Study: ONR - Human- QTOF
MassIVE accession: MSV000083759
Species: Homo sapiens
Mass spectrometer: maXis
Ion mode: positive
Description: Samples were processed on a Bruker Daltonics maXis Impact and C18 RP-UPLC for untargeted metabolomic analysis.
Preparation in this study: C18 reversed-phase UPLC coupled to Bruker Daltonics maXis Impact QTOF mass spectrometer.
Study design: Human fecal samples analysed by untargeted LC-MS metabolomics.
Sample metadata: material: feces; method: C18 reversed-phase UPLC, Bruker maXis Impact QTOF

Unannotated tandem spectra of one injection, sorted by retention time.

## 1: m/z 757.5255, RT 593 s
m/z       intensité
-------------------
117.093   6
175.134   6
755.536   59
757.525   999

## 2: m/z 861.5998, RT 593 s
m/z       intensité
-------------------
199.171   10
227.203   8
861.600   999

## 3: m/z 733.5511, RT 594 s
m/z       intensité
-------------------
99.081    9
115.076   16
117.092   95
118.095   8
175.135   73
227.202   10
233.177   21
264.271   21
265.256   11
272.264   9
282.282   63
283.282   14
291.219   11
300.292   28
301.297   9
311.302   6
414.307   7
415.307   8
518.495   6
536.508   27
537.512   8
541.338   6
554.521   131
555.522   55
556.526   10
572.531   70
573.535   19
655.445   7
673.477   8
675.482   9
729.511   14
730.009   12
730.521   67
730.973   6
731.507   187
733.550   999

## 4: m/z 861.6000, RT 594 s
m/z       intensité
-------------------
199.171   8
227.203   9
861.600   999

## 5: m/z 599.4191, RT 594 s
m/z       intensité
-------------------
315.145   6
597.440   12
599.419   999

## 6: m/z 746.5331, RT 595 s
m/z       intensité
-------------------
81.032    47
99.081    36
115.076   70
117.092   401
118.096   38
157.105   43
175.135   341
186.125   59
233.178   165
255.159   56
291.218   50
313.201   79
371.246   43
389.255   104
429.288   60
447.297   37
487.328   49
505.340   33
517.303   42
545.334   53
545.368   47
603.419   32
737.510   37
742.523   51
743.500   999
744.503   471
744.846   113

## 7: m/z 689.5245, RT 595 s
m/z       intensité
-------------------
109.101   9
115.076   10
122.028   6
160.044   9
179.039   27
196.067   18
264.271   6
311.297   6
326.308   32
353.249   8
357.283   11
371.368   7
475.456   6
492.483   8
510.494   14
511.495   6
513.397   11
514.399   7
534.527   13
550.525   12
552.540   263
553.542   53
571.438   12
573.415   33
574.421   9
580.500   9
594.458   13
612.469   7
631.458   15
632.463   6
633.439   41
634.445   12
652.501   6
686.494   58
687.474   274
689.524   999

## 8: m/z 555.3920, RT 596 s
m/z       intensité
-------------------
271.119   8
553.393   11
553.888   6
555.392   999

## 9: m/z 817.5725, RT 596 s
m/z       intensité
-------------------
199.171   6
817.573   999

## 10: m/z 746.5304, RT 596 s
m/z       intensité
-------------------
117.092   325
175.134   241
233.177   118
313.203   69
371.243   53
389.255   67
429.288   50
487.328   53
743.499   999
744.502   470
744.845   67

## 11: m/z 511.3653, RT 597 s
m/z       intensité
-------------------
511.365   999

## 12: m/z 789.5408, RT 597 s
m/z       intensité
-------------------
199.171   122
227.202   133
311.300   6
731.483   13
757.526   32
758.024   35
758.527   12
785.545   9
786.036   7
786.546   35
787.048   9
787.528   120
788.020   9
789.540   999

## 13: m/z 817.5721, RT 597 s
m/z       intensité
-------------------
199.171   6
227.203   6
817.572   999

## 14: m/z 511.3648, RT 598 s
m/z       intensité
-------------------
511.365   999

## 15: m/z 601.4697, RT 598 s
m/z       intensité
-------------------
598.444   11
599.418   518
601.470   999

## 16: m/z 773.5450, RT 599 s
m/z       intensité
-------------------
773.545   999
773.917   6

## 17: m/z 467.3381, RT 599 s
m/z       intensité
-------------------
467.338   999

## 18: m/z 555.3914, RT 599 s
m/z       intensité
-------------------
142.940   21
280.266   11
552.379   9
552.645   8
552.880   7
553.409   29
553.882   7
555.391   999

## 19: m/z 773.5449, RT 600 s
m/z       intensité
-------------------
339.329   7
773.546   999

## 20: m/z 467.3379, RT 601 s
m/z       intensité
-------------------
467.338   999

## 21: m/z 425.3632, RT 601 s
m/z       intensité
-------------------
423.311   230
425.364   999

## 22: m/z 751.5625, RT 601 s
m/z       intensité
-------------------
171.139   430
172.143   52
199.171   925
200.174   120
227.203   999
228.206   158
255.234   461
256.237   77
339.329   264
340.333   48
748.519   40
749.523   30

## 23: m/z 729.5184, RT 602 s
m/z       intensité
-------------------
339.329   9
727.497   5
729.519   999

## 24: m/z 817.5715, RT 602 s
m/z       intensité
-------------------
133.086   6
171.140   5
339.329   60
340.331   17
673.417   7
759.510   6
786.542   5
787.043   5
814.559   7
815.560   16
817.571   999

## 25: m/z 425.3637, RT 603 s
m/z       intensité
-------------------
423.311   271
425.363   999

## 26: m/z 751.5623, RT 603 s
m/z       intensité
-------------------
133.087   21
171.139   855
172.142   112
199.171   822
200.174   132
227.202   829
228.207   127
255.234   999
256.237   187
257.240   23
339.329   514
340.332   122
747.505   22
748.509   111
749.513   81

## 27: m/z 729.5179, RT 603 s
m/z       intensité
-------------------
339.328   6
729.518   999

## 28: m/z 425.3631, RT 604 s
m/z       intensité
-------------------
423.311   599
425.363   999

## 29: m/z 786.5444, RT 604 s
m/z       intensité
-------------------
117.092   6
175.134   8
233.176   5
465.288   6
524.509   11
729.518   38
730.521   14
731.527   10
783.562   14
784.565   9
786.544   999

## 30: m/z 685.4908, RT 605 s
m/z       intensité
-------------------
339.329   9
685.491   999

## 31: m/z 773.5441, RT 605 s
m/z       intensité
-------------------
81.031    6
115.076   8
117.092   57
175.134   42
186.125   14
215.145   6
233.176   24
255.158   6
291.218   9
313.200   9
339.330   18
371.244   7
389.253   9
429.287   9
447.298   6
487.328   7
545.371   6
770.547   7
771.530   18
773.544   999

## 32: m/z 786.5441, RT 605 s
m/z       intensité
-------------------
117.092   7
175.134   6
524.503   6
729.517   12
730.520   6
783.563   19
784.568   12
786.544   999

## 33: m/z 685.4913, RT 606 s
m/z       intensité
-------------------
685.492   999
685.842   11

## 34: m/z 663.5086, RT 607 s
m/z       intensité
-------------------
171.139   256
172.142   27
199.171   564
200.174   79
227.202   597
228.205   98
255.234   293
256.237   56
339.328   143
340.331   23
660.463   27
661.454   999
661.956   781

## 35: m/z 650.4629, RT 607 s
m/z       intensité
-------------------
81.031    161
99.080    252
115.076   213
117.090   96
157.123   999
158.126   128
177.118   99
215.165   217
227.200   64
255.161   65
295.192   188
311.300   75
313.201   65
353.233   241
355.265   73
371.242   246
372.250   85
411.275   83
429.286   254
430.288   78
469.317   106
487.330   174
488.326   75
508.512   751
509.513   220
527.358   103
527.409   77
545.369   106
587.433   96
589.443   70
603.415   75
647.444   434
647.484   393
647.932   148
648.452   165
650.462   111

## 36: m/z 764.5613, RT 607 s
m/z       intensité
-------------------
59.053    32
87.045    52
99.080    66
101.095   26
108.087   34
115.076   155
117.092   943
118.095   59
133.086   29
137.106   27
143.107   60
157.125   60
171.140   50
175.134   722
176.137   88
199.169   81
204.151   22
227.204   83
233.176   287
234.181   58
255.236   53
283.265   66
291.219   74
292.217   27
309.230   31
311.299   29
349.261   52
367.271   30
703.438   25
703.510   28
717.516   24
760.537   25
761.542   999
762.005   33
762.543   446
763.011   37

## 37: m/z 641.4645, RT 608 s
m/z       intensité
-------------------
339.329   7
641.465   999

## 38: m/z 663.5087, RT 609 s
m/z       intensité
-------------------
171.139   168
172.142   20
199.171   153
200.174   25
227.202   178
228.206   34
255.234   216
256.238   38
660.447   52
660.947   27
661.454   999
661.955   719

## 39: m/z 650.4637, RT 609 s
m/z       intensité
-------------------
81.032    107
99.081    235
101.096   68
115.076   154
117.092   158
157.123   999
158.127   78
164.922   68
177.121   80
215.164   185
255.156   65
295.190   108
311.297   89
313.203   71
353.232   194
371.244   266
411.274   157
429.285   287
430.289   57
469.316   141
487.327   95
488.330   62
508.511   805
509.515   212
510.515   67
527.361   90
527.407   70
545.371   82
587.429   126
588.439   78
589.442   72
646.487   62
647.450   580
647.935   119
648.451   263
650.473   172

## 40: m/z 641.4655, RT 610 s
m/z       intensité
-------------------
641.465   999
